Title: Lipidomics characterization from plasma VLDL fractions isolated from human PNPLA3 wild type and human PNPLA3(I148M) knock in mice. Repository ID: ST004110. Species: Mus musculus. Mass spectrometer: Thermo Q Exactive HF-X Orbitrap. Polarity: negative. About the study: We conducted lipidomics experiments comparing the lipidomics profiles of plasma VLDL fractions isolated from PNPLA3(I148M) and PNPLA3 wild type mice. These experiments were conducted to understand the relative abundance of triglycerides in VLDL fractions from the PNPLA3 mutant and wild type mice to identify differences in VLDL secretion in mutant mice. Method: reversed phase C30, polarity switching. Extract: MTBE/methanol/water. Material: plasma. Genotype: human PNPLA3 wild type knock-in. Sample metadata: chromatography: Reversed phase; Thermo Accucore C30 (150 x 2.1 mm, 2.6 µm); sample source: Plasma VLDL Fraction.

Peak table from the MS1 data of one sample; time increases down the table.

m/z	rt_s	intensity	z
444.9735	1455	7.6e4	-
212.9108	1456	1.1e5	-
838.9491	1456	1.0e5	-
255.1098	1456	8.8e4	-
497.4402	1456	1.1e5	-
249.1188	1456	1.1e5	-
250.9645	1457	1.1e5	-
237.0878	1458	1.2e5	-
442.8948	1458	1.2e5	-
224.9430	1459	2.0e5	-
570.5175	1459	1.9e5	-
273.1207	1459	1.3e5	-
386.1300	1459	1.1e5	-
399.9603	1459	1.0e5	-
225.8970	1459	9.3e4	-
239.1294	1459	9.0e4	-
361.1487	1459	8.2e4	-
457.1669	1459	6.7e4	-
414.1249	1460	1.4e5	-
753.7242	1460	1.2e5	-
300.1317	1460	7.6e4	-
514.9218	1461	1.2e5	-
593.5891	1461	1.2e5	-
317.9657	1461	9.6e4	-
524.5133	1461	8.9e4	-
707.6934	1461	8.5e4	-
426.9853	1462	1.3e5	-
262.9896	1462	1.1e5	-
229.9159	1462	8.3e4	-
709.6737	1463	1.8e5	-
595.5688	1463	1.6e5	-
313.0466	1463	1.1e5	-
793.6302	1463	1.1e5	-
557.8341	1463	1.0e5	-
607.6048	1463	9.5e4	-
572.8882	1463	8.2e4	-
472.9120	1463	6.8e4	-
301.5270	1464	9.8e4	-
542.8557	1464	9.8e4	-
538.5299	1464	7.0e4	-
521.9149	1465	1.4e5	-
467.9481	1465	1.0e5	-
262.0754	1466	1.1e5	-
399.1506	1466	1.0e5	-
375.1642	1466	9.7e4	-
236.1056	1466	9.4e4	-
345.9827	1466	8.5e4	-
315.1035	1466	8.5e4	-
691.6979	1467	1.4e5	-
249.0228	1467	1.1e5	-
838.9484	1467	1.0e5	-
682.6435	1468	1.4e5	-
428.1019	1468	1.3e5	-
725.6925	1468	1.3e5	-
429.3575	1468	1.2e5	-
230.0415	1468	1.0e5	-
361.1486	1469	1.0e5	-
294.9526	1469	9.8e4	-
315.0820	1470	1.2e5	-
292.0904	1470	1.1e5	-
358.0874	1470	9.4e4	-
490.9631	1470	9.0e4	-
200.9191	1470	8.7e4	-
300.9762	1470	8.5e4	-
250.9808	1470	7.5e4	-
246.9776	1470	9.3e4	-
506.8732	1471	1.0e5	-
253.0890	1471	9.5e4	-
241.0946	1472	1.3e5	-
765.7339	1472	1.2e5	-
367.9073	1472	1.1e5	-
548.8826	1472	8.5e4	-
384.0841	1472	7.6e4	-
440.4196	1473	1.0e5	-
371.1689	1473	1.0e5	-
229.9377	1473	8.9e4	-
356.9793	1473	6.9e4	-
386.1302	1474	1.5e5	-
649.6517	1474	1.3e5	-
250.9644	1474	1.2e5	-
920.9095	1474	1.1e5	-
315.1428	1474	1.1e5	-
494.9708	1474	1.1e5	-
621.6203	1474	1.0e5	-
819.8188	1474	7.4e4	-
677.6825	1475	9.4e4	-
439.8893	1475	9.4e4	-
202.9287	1475	7.6e4	-
344.0909	1476	1.1e5	-
443.3735	1476	8.8e4	-
266.9106	1476	7.1e4	-
262.0753	1476	1.0e5	-
201.1130	1476	9.9e4	-
947.9372	1476	9.3e4	-
246.1213	1476	8.1e4	-
458.3923	1477	1.3e5	-
510.8822	1477	1.3e5	-
467.9483	1477	1.1e5	-
494.8527	1477	1.0e5	-
714.6243	1477	7.4e4	-
507.2080	1478	2.1e5	-
472.9364	1478	1.3e5	-
594.9646	1478	1.3e5	-
697.6606	1478	1.2e5	-
544.9677	1478	1.1e5	-
504.8773	1478	7.0e4	-
588.8355	1479	1.2e5	-
264.9344	1479	1.2e5	-
371.9019	1479	9.2e4	-
490.9634	1479	7.4e4	-
496.4832	1480	1.0e5	-
333.9387	1480	8.6e4	-
709.6748	1481	1.5e5	-
455.1519	1481	1.5e5	-
838.9482	1481	1.3e5	-
727.6003	1481	9.3e4	-
225.8970	1481	8.3e4	-
532.9320	1481	7.3e4	-
314.1092	1482	1.1e5	-
536.8644	1483	1.7e5	-
525.4711	1483	1.7e5	-
586.8381	1483	1.3e5	-
522.9110	1483	1.1e5	-
920.9093	1483	9.3e4	-
457.1673	1483	9.8e4	-
482.9579	1484	1.8e5	-
542.8555	1484	1.2e5	-
607.6048	1484	1.1e5	-
384.0837	1484	1.1e5	-
501.4415	1484	9.5e4	-
506.8724	1486	1.3e5	-
595.5689	1486	1.2e5	-
249.1498	1486	1.2e5	-
250.1601	1486	1.1e5	-
247.0942	1486	1.0e5	-
361.1488	1486	9.8e4	-
230.0415	1486	9.5e4	-
472.4079	1486	9.4e4	-
524.5137	1486	9.1e4	-
202.9179	1486	8.2e4	-
588.8351	1486	8.0e4	-
468.4510	1487	1.5e5	-
384.9487	1487	1.1e5	-
247.7947	1487	1.1e5	-
527.4449	1487	1.0e5	-
492.8567	1489	1.4e5	-
257.1257	1489	1.3e5	-
454.4357	1489	1.2e5	-
440.4198	1489	1.2e5	-
227.1151	1489	8.9e4	-
294.9533	1489	8.8e4	-
414.1250	1490	1.5e5	-
267.0105	1490	1.2e5	-
248.8289	1490	1.2e5	-
427.1567	1490	1.1e5	-
544.9672	1490	1.0e5	-
253.0892	1490	1.0e5	-
333.9386	1490	8.9e4	-
202.9288	1490	6.8e4	-
496.4828	1490	1.1e5	-
793.6309	1490	1.1e5	-
383.3536	1490	1.1e5	-
679.6624	1490	1.1e5	-
258.1214	1490	1.1e5	-
462.3240	1490	8.0e4	-
1029.8729	1490	7.0e4	-
494.9709	1491	9.7e4	-
255.1098	1491	9.5e4	-
200.9191	1491	9.1e4	-
641.5978	1492	1.5e5	-
579.5730	1492	1.4e5	-
313.0468	1492	1.2e5	-
458.8950	1492	1.2e5	-
262.0753	1492	1.1e5	-
221.1543	1493	1.6e5	-
456.8980	1493	1.5e5	-
852.9648	1493	1.4e5	-
399.9602	1493	1.4e5	-
429.3576	1493	1.1e5	-
245.9891	1494	1.1e5	-
224.9383	1495	2.0e5	-
444.9737	1495	8.7e4	-
798.6074	1496	1.6e5	-
510.4977	1496	1.1e5	-
727.6006	1496	9.9e4	-
204.9701	1496	9.4e4	-
375.1643	1497	1.2e5	-
394.9765	1497	1.1e5	-
237.0879	1497	1.1e5	-
947.9380	1497	8.3e4	-
482.4669	1497	1.7e5	-
440.4196	1497	1.4e5	-
315.0821	1497	1.2e5	-
231.0483	1497	1.2e5	-
426.9853	1498	1.3e5	-
315.1035	1499	1.0e5	-
361.1483	1499	8.3e4	-
508.8695	1499	8.1e4	-
215.1282	1499	7.4e4	-
469.4267	1499	7.2e4	-
586.8382	1500	1.4e5	-
738.7074	1500	8.0e4	-
273.1206	1501	1.2e5	-
371.1693	1501	1.0e5	-
304.1269	1501	8.1e4	-
294.1795	1502	1.5e5	-
466.9449	1502	1.1e5	-
725.6931	1502	1.0e5	-
486.9522	1502	9.1e4	-
381.1514	1502	9.1e4	-
284.9430	1502	9.0e4	-
920.9089	1502	8.2e4	-
1011.8713	1502	8.0e4	-
669.6297	1503	1.4e5	-
556.8712	1503	1.3e5	-
544.9675	1503	1.0e5	-
371.9019	1504	1.2e5	-
572.8880	1504	1.1e5	-
793.6296	1504	9.7e4	-
426.4042	1504	9.6e4	-
358.0869	1504	1.3e5	-
249.1498	1504	1.2e5	-
286.1161	1504	1.2e5	-
239.1293	1504	1.2e5	-
654.6118	1504	1.1e5	-
793.7662	1504	1.0e5	-
521.9149	1504	9.5e4	-
227.1154	1504	7.4e4	-
384.9484	1505	1.1e5	-
553.5022	1505	1.0e5	-
255.1103	1505	7.6e4	-
236.1057	1506	1.4e5	-
641.5977	1506	1.1e5	-
201.1130	1506	8.5e4	-
265.1480	1507	8.3e4	-
458.8950	1508	1.2e5	-
248.8265	1508	1.1e5	-
315.0820	1508	1.0e5	-
230.0414	1508	1.0e5	-
313.0471	1508	8.4e4	-
224.9417	1509	2.1e5	-
593.5890	1509	1.0e5	-
245.9891	1509	9.1e4	-
442.8947	1510	1.3e5	-
702.5885	1510	1.0e5	-
315.1035	1510	9.9e4	-
375.1643	1510	8.8e4	-
361.1486	1510	7.3e4	-
241.0946	1511	1.1e5	-
588.8357	1511	1.1e5	-
553.5031	1511	1.1e5	-
357.2286	1511	7.5e4	-
501.4414	1511	7.3e4	-
814.6024	1512	2.1e5	-
682.6438	1512	1.4e5	-
273.1207	1512	1.2e5	-
276.1037	1512	1.1e5	-
496.4832	1512	1.1e5	-
510.4979	1512	9.8e4	-
429.3574	1512	7.2e4	-
444.9733	1512	6.5e4	-
529.4720	1513	1.9e5	-
300.0817	1513	1.3e5	-
385.9395	1513	1.3e5	-
709.6751	1514	1.3e5	-
248.8298	1514	9.3e4	-
621.6202	1514	9.2e4	-
344.0913	1514	9.1e4	-
725.6916	1515	1.1e5	-
838.9492	1515	1.0e5	-
399.9601	1515	1.0e5	-
472.4077	1515	8.7e4	-
469.4269	1515	8.5e4	-
468.4514	1515	8.5e4	-
287.0695	1516	1.4e5	-
231.0484	1516	7.3e4	-
365.1351	1517	9.0e4	-
224.9383	1518	1.4e5	-
314.1090	1518	1.2e5	-
278.1111	1518	1.8e5	-
248.7303	1518	1.4e5	-
253.0890	1518	1.4e5	-
327.0929	1518	1.1e5	-
304.1267	1518	1.1e5	-
243.0603	1518	1.0e5	-
244.1069	1518	9.6e4	-
275.1369	1518	9.3e4	-
756.9456	1518	6.4e4	-
357.1388	1518	6.3e4	-
344.1191	1519	2.1e5	-
356.1196	1519	1.7e5	-
381.1511	1519	1.3e5	-
315.1427	1519	1.3e5	-
375.0983	1519	1.1e5	-
467.9481	1519	9.9e4	-
349.1403	1519	9.6e4	-
245.1255	1519	8.3e4	-
317.1580	1519	8.1e4	-
333.1534	1520	2.0e5	-
397.1458	1520	1.7e5	-
311.0977	1520	1.6e5	-
229.1307	1520	1.2e5	-
425.1414	1520	1.2e5	-
413.1413	1520	1.1e5	-
435.8946	1520	1.1e5	-
268.9075	1520	8.3e4	-
213.0991	1520	8.1e4	-
341.1083	1520	8.0e4	-
357.1900	1520	7.7e4	-
264.9346	1521	2.1e5	-
411.1619	1521	2.0e5	-
724.8735	1521	1.8e5	-
439.8891	1521	1.6e5	-
219.1096	1521	1.5e5	-
373.1848	1521	1.3e5	-
318.1420	1521	1.2e5	-
287.1479	1521	1.2e5	-
345.1535	1521	1.2e5	-
311.1477	1521	1.1e5	-
507.8766	1521	1.1e5	-
385.1470	1521	1.1e5	-
247.9832	1521	1.0e5	-
301.1633	1521	1.0e5	-
285.9675	1521	1.0e5	-
334.8979	1521	8.5e4	-
262.1173	1521	7.4e4	-
270.1212	1521	6.5e4	-
369.1531	1522	2.1e5	-
347.1690	1522	2.1e5	-
258.1212	1522	2.0e5	-
272.1370	1522	2.0e5	-
332.9225	1522	1.9e5	-
427.2064	1522	1.8e5	-
295.0162	1522	1.8e5	-
468.8974	1522	1.8e5	-
439.1566	1522	1.6e5	-
498.9166	1522	1.6e5	-
387.1641	1522	1.6e5	-
363.0041	1522	1.6e5	-
400.9098	1522	1.6e5	-
229.9160	1522	1.5e5	-
582.8810	1522	1.5e5	-
401.1412	1522	1.5e5	-
355.1743	1522	1.4e5	-
327.1794	1522	1.3e5	-
373.1480	1522	1.3e5	-
441.1720	1522	1.3e5	-
385.1848	1522	1.3e5	-
317.9659	1522	1.2e5	-
484.1780	1522	1.2e5	-
200.9192	1522	1.2e5	-
325.1637	1522	1.2e5	-
236.1139	1522	1.1e5	-
266.9103	1522	1.1e5	-
276.1315	1522	1.1e5	-
356.1695	1522	1.1e5	-
361.1850	1522	1.0e5	-
604.8731	1522	1.0e5	-
345.1034	1522	9.9e4	-
246.1210	1522	9.5e4	-
300.1320	1522	9.3e4	-
361.1485	1522	8.7e4	-
323.1479	1522	8.6e4	-
566.9045	1522	8.5e4	-
650.8688	1522	8.0e4	-
343.9955	1522	7.1e4	-
473.2121	1522	7.0e4	-
412.8526	1522	6.8e4	-
215.1208	1522	5.9e4	-
223.9786	1522	5.6e4	-
279.1213	1522	5.5e4	-
236.9298	1523	1.9e5	-
429.1725	1523	1.8e5	-
367.9069	1523	1.8e5	-
386.1799	1523	1.6e5	-
441.1358	1523	1.6e5	-
259.1051	1523	1.5e5	-
379.1508	1523	1.4e5	-
514.8933	1523	1.3e5	-
370.1849	1523	1.3e5	-
400.1956	1523	1.2e5	-
339.1792	1523	1.2e5	-
383.1690	1523	1.2e5	-
425.1915	1523	1.0e5	-
439.2067	1523	1.0e5	-
416.1908	1523	9.0e4	-
411.2118	1523	8.7e4	-
402.8855	1523	8.7e4	-
349.8754	1523	8.7e4	-
297.1685	1523	7.7e4	-
321.1321	1523	7.7e4	-
455.2017	1523	7.5e4	-
296.1354	1524	1.8e5	-
457.2170	1524	1.6e5	-
441.2223	1524	1.2e5	-
255.1101	1524	1.1e5	-
401.1792	1524	9.2e4	-
453.2221	1524	7.8e4	-
235.9332	1524	6.5e4	-
261.9142	1524	6.0e4	-
